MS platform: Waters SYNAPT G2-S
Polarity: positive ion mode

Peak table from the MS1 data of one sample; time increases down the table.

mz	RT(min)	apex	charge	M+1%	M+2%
197.133	6.23	1.1e3	-	-	-
447.163	6.23	1.1e3	-	-	-
291.158	6.23	1.1e3	-	-	-
153.070	6.23	1.1e3	-	-	-
115.054	6.29	2.1e3	-	-	-
167.107	6.29	2.0e3	-	-	-
165.070	6.29	1.9e3	-	-	-
175.112	6.29	1.7e3	-	-	-
521.198	6.29	1.6e3	-	-	-
301.181	6.29	1.6e3	-	-	-
381.187	6.29	1.2e3	-	-	-
199.112	6.29	8.1e2	-	-	-
503.224	6.37	2.8e3	-	-	-
551.280	6.37	2.6e3	-	-	-
249.185	6.37	2.6e3	-	-	-
130.050	6.37	2.5e3	-	-	-
321.168	6.37	2.2e3	-	-	-
399.199	6.37	1.7e3	-	-	-
449.251	6.37	1.4e3	-	-	-
551.245	6.37	8.8e2	-	-	-
391.173	6.37	8.1e2	-	-	-
217.159	6.43	2.8e3	-	-	-
285.185	6.43	2.4e3	-	-	-
527.282	6.43	2.4e3	-	-	-
305.173	6.43	2.2e3	-	-	-
382.257	6.43	2.1e3	-	-	-
401.214	6.43	2.1e3	-	-	-
249.147	6.43	1.9e3	-	-	-
301.161	6.43	1.6e3	-	-	-
463.230	6.43	1.6e3	-	-	-
335.147	6.43	1.5e3	-	-	-
399.162	6.43	1.5e3	-	-	-
221.117	6.43	1.5e3	-	-	-
409.183	6.43	1.4e3	-	-	-
463.268	6.43	1.3e3	-	-	-
325.162	6.43	1.2e3	-	-	-
497.234	6.43	1.1e3	-	-	-
189.127	6.43	1.0e3	-	-	-
207.138	6.43	9.4e2	-	-	-
427.193	6.51	2.5e3	-	-	-
135.081	6.51	2.3e3	-	-	-
337.252	6.51	2.2e3	-	-	-
451.157	6.51	2.2e3	-	-	-
411.235	6.51	1.8e3	-	-	-
395.205	6.51	1.8e3	-	-	-
395.239	6.51	1.4e3	-	-	-
335.220	6.51	1.1e3	-	-	-
531.222	6.51	8.2e2	-	-	-
355.136	6.57	2.6e3	-	-	-
314.175	6.57	2.3e3	-	-	-
223.169	6.57	2.2e3	-	-	-
247.169	6.57	2.2e3	-	-	-
261.147	6.57	2.1e3	-	-	-
337.162	6.57	1.9e3	-	-	-
118.065	6.57	1.8e3	-	-	-
463.192	6.57	1.8e3	-	-	-
163.075	6.57	1.7e3	-	-	-
461.177	6.57	1.7e3	-	-	-
163.112	6.57	1.6e3	-	-	-
245.154	6.57	1.6e3	-	-	-
333.205	6.57	1.5e3	-	-	-
315.195	6.57	1.5e3	-	-	-
229.158	6.57	1.4e3	-	-	-
297.185	6.57	1.4e3	-	-	-
393.188	6.57	1.1e3	-	-	-
233.079	6.57	1.1e3	-	-	-
243.138	6.57	8.5e2	-	-	-
345.167	6.57	8.0e2	-	-	-
171.149	6.57	7.7e2	-	-	-
267.157	6.57	6.3e2	-	-	-
429.209	6.65	2.6e3	-	-	-
109.101	6.65	2.3e3	-	-	-
303.157	6.65	1.9e3	-	-	-
319.151	6.65	1.7e3	-	-	-
375.178	6.65	1.7e3	-	-	-
241.195	6.65	8.7e2	-	-	-
555.275	6.65	7.4e2	-	-	-
193.122	6.71	2.3e3	-	-	-
175.149	6.71	2.2e3	-	-	-
277.178	6.71	2.1e3	-	-	-
467.187	6.71	1.8e3	-	-	-
261.185	6.71	1.5e3	-	-	-
251.164	6.71	1.4e3	-	-	-
373.199	6.71	1.3e3	-	-	-
407.205	6.71	1.1e3	-	-	-
177.164	6.71	1.0e3	-	-	-
229.195	6.71	1.0e3	-	-	-
379.209	6.71	9.4e2	-	-	-
349.199	6.77	2.6e3	-	-	-
342.173	6.77	2.6e3	-	-	-
177.128	6.77	2.1e3	-	-	-
375.214	6.77	2.1e3	-	-	-
353.194	6.77	2.0e3	-	-	-
429.244	6.77	2.0e3	-	-	-
553.259	6.77	2.0e3	-	-	-
351.179	6.77	1.8e3	-	-	-
335.183	6.77	1.8e3	-	-	-
419.240	6.77	1.8e3	-	-	-
421.220	6.77	1.7e3	-	-	-
309.167	6.77	1.6e3	-	-	-
275.201	6.77	1.5e3	-	-	-
325.199	6.77	1.3e3	-	-	-
273.185	6.77	1.2e3	-	-	-
287.164	6.77	1.1e3	-	-	-
337.199	6.77	1.0e3	-	-	-
319.190	6.77	9.8e2	-	-	-
417.225	6.77	8.3e2	-	-	-
397.308	6.77	7.5e2	-	-	-
233.189	6.85	2.7e3	-	-	-
539.278	6.85	2.7e3	-	-	-
365.194	6.85	2.2e3	-	-	-
169.103	6.85	2.1e3	-	-	-
507.218	6.85	2.0e3	-	-	-
287.237	6.85	2.0e3	-	-	-
439.230	6.85	1.9e3	-	-	-
347.185	6.85	1.9e3	-	-	-
281.174	6.85	1.8e3	-	-	-
301.180	6.85	1.6e3	-	-	-
303.195	6.85	1.5e3	-	-	-
509.235	6.85	1.4e3	-	-	-
307.152	6.85	1.3e3	-	-	-
435.235	6.85	1.0e3	-	-	-
191.143	6.85	1.0e3	-	-	-
453.247	6.85	1.0e3	-	-	-
414.269	6.85	1.0e3	-	-	-
291.195	6.85	9.5e2	-	-	-
509.272	6.85	8.2e2	-	-	-
137.133	6.91	2.5e3	-	-	-
153.055	6.91	2.3e3	-	-	-
317.175	6.91	1.8e3	-	-	-
503.260	6.91	1.7e3	-	-	-
465.209	6.91	1.6e3	-	-	-
467.224	6.91	1.4e3	-	-	-
243.211	6.91	8.3e2	-	-	-
172.976	7.00	2.7e3	-	-	-
232.997	7.00	2.4e3	-	-	-
149.133	7.00	2.3e3	-	-	-
523.250	7.00	2.0e3	-	-	-
223.132	7.00	1.9e3	-	-	-
493.239	7.00	1.8e3	-	-	-
291.157	7.00	1.8e3	-	-	-
319.225	7.00	1.3e3	-	-	-
263.200	7.00	1.3e3	-	-	-
457.239	7.00	9.2e2	-	-	-
525.300	7.00	6.4e2	-	-	-
265.141	7.00	6.4e2	-	-	-
114.066	7.00	6.3e2	-	-	-
165.070	7.00	6.2e2	-	-	-
277.216	7.05	2.7e3	-	-	-
377.229	7.05	2.2e3	-	-	-
537.265	7.05	2.0e3	-	-	-
371.257	7.05	1.7e3	-	-	-
551.214	7.05	5.2e2	-	-	-
469.238	7.14	1.9e3	-	-	-
517.240	7.14	1.7e3	-	-	-
501.244	7.14	1.2e3	-	-	-
495.218	7.14	8.4e2	-	-	-
445.257	7.14	3.4e2	-	-	-
267.194	7.19	2.7e3	-	-	-
455.261	7.19	2.6e3	-	-	-
541.296	7.19	1.8e3	-	-	-
459.192	7.19	1.6e3	-	-	-
191.179	7.19	1.6e3	-	-	-
383.167	7.19	1.0e3	-	-	-
308.206	7.19	8.8e2	-	-	-
301.075	7.19	8.4e2	-	-	-
305.246	7.19	5.1e2	-	-	-
185.115	7.19	4.2e2	-	-	-
195.912	7.19	3.2e2	-	-	-
479.257	7.25	1.3e3	-	-	-
471.255	7.25	1.2e3	-	-	-
279.193	7.25	9.8e2	-	-	-
513.207	7.25	9.3e2	-	-	-
289.176	7.25	9.1e2	-	-	-
135.081	7.25	7.2e2	-	-	-
125.986	7.25	7.0e2	-	-	-
465.282	7.25	5.4e2	-	-	-
495.255	7.33	1.9e3	1	18	-
507.255	7.33	5.2e2	-	-	-
505.274	7.39	8.4e2	-	-	-
356.279	7.47	2.8e3	-	-	-
133.064	7.47	1.0e3	-	-	-
207.110	7.47	6.1e2	-	-	-
144.992	7.47	6.0e2	-	-	-
112.967	7.47	4.1e2	-	-	-
537.302	7.53	2.3e3	-	-	-
368.279	7.53	1.8e3	-	-	-
497.271	7.53	1.2e3	-	-	-
443.201	7.53	7.1e2	-	-	-
282.221	7.53	5.0e2	-	-	-
421.258	7.53	4.0e2	-	-	-
471.229	7.53	3.2e2	-	-	-
149.095	7.53	2.6e2	-	-	-
100.957	7.61	1.6e3	-	-	-
141.984	7.61	1.3e3	-	-	-
433.182	7.61	6.8e2	-	-	-
317.133	7.61	5.5e2	-	-	-
157.084	7.61	4.3e2	-	-	-
261.132	7.61	4.2e2	-	-	-
143.981	7.61	3.2e2	-	-	-
350.255	7.66	2.6e3	1	36	13
228.269	7.66	2.1e3	-	-	-
443.261	7.66	1.0e3	-	-	-
423.236	7.66	5.4e2	-	-	-
372.236	7.66	3.5e2	-	-	-
421.219	7.72	1.6e3	-	-	-
219.175	7.72	1.4e3	-	-	-
293.172	7.72	8.2e2	-	-	-
257.137	7.72	3.4e2	-	-	-
158.097	7.72	2.0e2	-	-	-
350.252	7.80	2.2e3	-	-	-
115.964	7.80	1.7e3	-	-	-
199.181	7.80	6.6e2	-	-	-
100.510	7.80	5.2e2	-	-	-
525.298	7.80	3.8e2	-	-	-
337.200	7.80	2.9e2	-	-	-
311.220	7.86	6.0e2	-	-	-
385.178	7.86	4.4e2	-	-	-
301.161	7.86	3.1e2	-	-	-
249.147	7.86	2.8e2	-	-	-
193.131	7.86	2.5e2	-	-	-
327.216	7.94	4.9e2	-	-	-
174.127	7.94	3.4e2	-	-	-
273.095	7.94	3.0e2	-	-	-
133.975	7.94	2.8e2	-	-	-
231.121	7.94	2.2e2	-	-	-
237.147	7.99	1.5e3	-	-	-
293.209	7.99	7.3e2	-	-	-
117.960	7.99	6.3e2	-	-	-
186.185	7.99	6.0e2	-	-	-
156.042	7.99	4.3e2	-	-	-
102.955	7.99	4.0e2	-	-	-
323.162	7.99	3.6e2	-	-	-
457.215	7.99	2.2e2	-	-	-
130.066	7.99	1.8e2	-	-	-
307.187	8.07	2.8e3	-	-	-
351.213	8.07	1.5e3	-	-	-
259.166	8.07	1.1e3	-	-	-
471.234	8.07	8.7e2	-	-	-
283.188	8.07	4.8e2	-	-	-
247.167	8.07	3.7e2	-	-	-
165.991	8.07	3.4e2	-	-	-
317.117	8.07	3.0e2	-	-	-
174.082	8.07	2.3e2	-	-	-
213.110	8.13	3.5e2	-	-	-
288.921	8.13	3.2e2	-	-	-
143.959	8.13	2.8e2	-	-	-
249.184	8.19	1.3e3	-	-	-
139.988	8.27	2.8e3	-	-	-
286.310	8.27	2.0e3	-	-	-
436.343	8.27	1.0e3	-	-	-
271.187	8.27	9.2e2	-	-	-
325.198	8.27	8.3e2	-	-	-
187.126	8.27	8.2e2	-	-	-
321.203	8.27	8.1e2	-	-	-
305.208	8.27	2.9e2	-	-	-
329.208	8.32	9.0e2	-	-	-
126.960	8.32	5.0e2	-	-	-
385.176	8.32	4.9e2	-	-	-
144.982	8.32	3.8e2	-	-	-
218.107	8.32	2.6e2	-	-	-
146.981	8.32	2.4e2	-	-	-
148.088	8.32	2.0e2	-	-	-
301.074	8.40	7.4e2	-	-	-
261.131	8.40	6.0e2	-	-	-
171.101	8.40	4.5e2	-	-	-
122.096	8.40	3.5e2	-	-	-
165.114	8.40	3.1e2	-	-	-
263.198	8.46	2.3e3	-	-	-
293.208	8.46	9.5e2	-	-	-
105.954	8.46	3.9e2	-	-	-
311.126	8.46	3.4e2	-	-	-
537.302	8.54	9.3e2	-	-	-
194.118	8.54	8.1e2	-	-	-
226.952	8.54	6.4e2	-	-	-
676.399	8.60	2.3e3	-	-	-
674.380	8.66	2.4e3	-	-	-
177.112	8.74	2.1e3	-	-	-
221.138	8.74	2.1e3	-	-	-
133.086	8.74	1.6e3	-	-	-
613.338	8.74	1.5e3	-	-	-
279.193	8.74	1.4e3	-	-	-
563.359	8.74	1.2e3	-	-	-
276.155	8.74	1.1e3	-	-	-
311.202	8.74	1.0e3	-	-	-
657.363	8.80	1.6e3	-	-	-
254.142	8.80	1.3e3	-	-	-
277.214	8.80	1.3e3	-	-	-
569.310	8.88	1.6e3	-	-	-
283.224	8.94	2.6e3	-	-	-
624.376	9.02	2.7e3	-	-	-
291.230	9.02	1.6e3	-	-	-
550.431	9.08	1.2e3	-	-	-
536.164	9.08	5.4e2	-	-	-
363.250	9.13	2.7e3	-	-	-
311.218	9.13	1.2e3	-	-	-
140.069	9.13	1.0e3	-	-	-
663.463	9.13	8.9e2	-	-	-
220.112	9.13	7.5e2	-	-	-
315.229	9.13	6.4e2	-	-	-
325.197	9.13	4.3e2	-	-	-
104.071	9.13	4.1e2	-	-	-
575.411	9.21	1.8e3	1	37	-
305.245	9.21	1.6e3	-	-	-
649.445	9.21	1.3e3	-	-	-
399.214	9.21	8.6e2	-	-	-
307.225	9.21	7.0e2	-	-	-
570.454	9.21	6.0e2	-	-	-
343.221	9.21	5.9e2	-	-	-
327.253	9.21	3.8e2	-	-	-
138.055	9.21	3.2e2	-	-	-
221.076	9.21	3.2e2	-	-	-
456.836	9.21	3.1e2	-	-	-
145.105	9.21	2.9e2	-	-	-
526.430	9.27	8.5e2	-	-	-
589.425	9.27	5.5e2	-	-	-
251.125	9.27	4.4e2	-	-	-
290.075	9.27	4.0e2	-	-	-
132.078	9.27	3.6e2	-	-	-
249.183	9.27	2.6e2	-	-	-
385.292	9.35	2.0e3	-	-	-
320.864	9.35	8.1e2	-	-	-
137.071	9.35	4.1e2	-	-	-
770.853	9.35	4.1e2	-	-	-
258.279	9.35	3.9e2	-	-	-
365.105	9.35	3.9e2	-	-	-
229.156	9.35	3.3e2	-	-	-
308.207	9.35	3.3e2	-	-	-
374.304	9.35	2.9e2	-	-	-
235.207	9.35	2.7e2	-	-	-
301.075	9.41	1.6e3	-	-	-
360.244	9.41	1.3e3	-	-	-
114.066	9.41	1.2e3	-	-	-
207.111	9.41	1.1e3	-	-	-
224.029	9.41	1.0e3	-	-	-
174.127	9.41	9.0e2	-	-	-
242.848	9.41	7.7e2	-	-	-
421.231	9.41	7.0e2	-	-	-
136.048	9.41	6.7e2	-	-	-
146.980	9.41	6.6e2	-	-	-
187.094	9.41	6.3e2	-	-	-
325.236	9.41	5.3e2	-	-	-
128.953	9.41	5.2e2	-	-	-
391.281	9.41	4.1e2	-	-	-
149.082	9.41	4.0e2	-	-	-
226.159	9.41	3.9e2	-	-	-
114.092	9.41	3.7e2	-	-	-
141.066	9.41	3.5e2	-	-	-
258.822	9.41	3.2e2	-	-	-
158.154	9.41	3.2e2	-	-	-
299.111	9.41	2.8e2	-	-	-
134.097	9.41	2.6e2	-	-	-
153.102	9.41	2.3e2	-	-	-
373.233	9.49	2.2e3	-	-	-
171.150	9.49	1.6e3	-	-	-
327.229	9.49	1.6e3	-	-	-
166.084	9.49	1.2e3	-	-	-
187.127	9.49	1.2e3	-	-	-
199.180	9.49	8.9e2	-	-	-
200.863	9.49	7.3e2	-	-	-
319.262	9.49	6.6e2	-	-	-
233.080	9.49	6.1e2	-	-	-
285.204	9.49	5.7e2	-	-	-
317.136	9.49	5.0e2	-	-	-
332.331	9.49	4.9e2	-	-	-
702.864	9.49	4.1e2	-	-	-
295.151	9.49	4.0e2	-	-	-
227.126	9.49	3.9e2	-	-	-
277.177	9.49	3.6e2	-	-	-
279.156	9.49	3.3e2	-	-	-
329.195	9.49	3.3e2	-	-	-
263.198	9.49	3.0e2	-	-	-
760.817	9.49	2.7e2	-	-	-
235.130	9.49	2.6e2	-	-	-
228.269	9.49	2.5e2	-	-	-
179.064	9.55	1.3e3	-	-	-
261.131	9.55	1.2e3	-	-	-
243.120	9.55	1.1e3	-	-	-
271.188	9.55	8.2e2	-	-	-
427.245	9.55	8.2e2	-	-	-
245.136	9.55	5.5e2	-	-	-
375.214	9.55	4.6e2	-	-	-
503.336	9.55	4.0e2	-	-	-
592.812	9.55	3.8e2	-	-	-
429.238	9.55	3.5e2	-	-	-
103.956	9.60	1.8e3	-	-	-
329.225	9.60	1.5e3	-	-	-
425.286	9.60	8.0e2	-	-	-
271.152	9.60	7.7e2	-	-	-
301.162	9.60	7.6e2	-	-	-
282.221	9.60	7.3e2	-	-	-
236.167	9.60	6.8e2	-	-	-
378.899	9.60	6.3e2	-	-	-
317.120	9.60	5.6e2	-	-	-
270.978	9.60	5.0e2	-	-	-
335.254	9.60	4.9e2	-	-	-
305.157	9.60	4.6e2	-	-	-
171.063	9.60	3.9e2	-	-	-
229.104	9.60	3.8e2	-	-	-
281.136	9.60	2.4e2	-	-	-
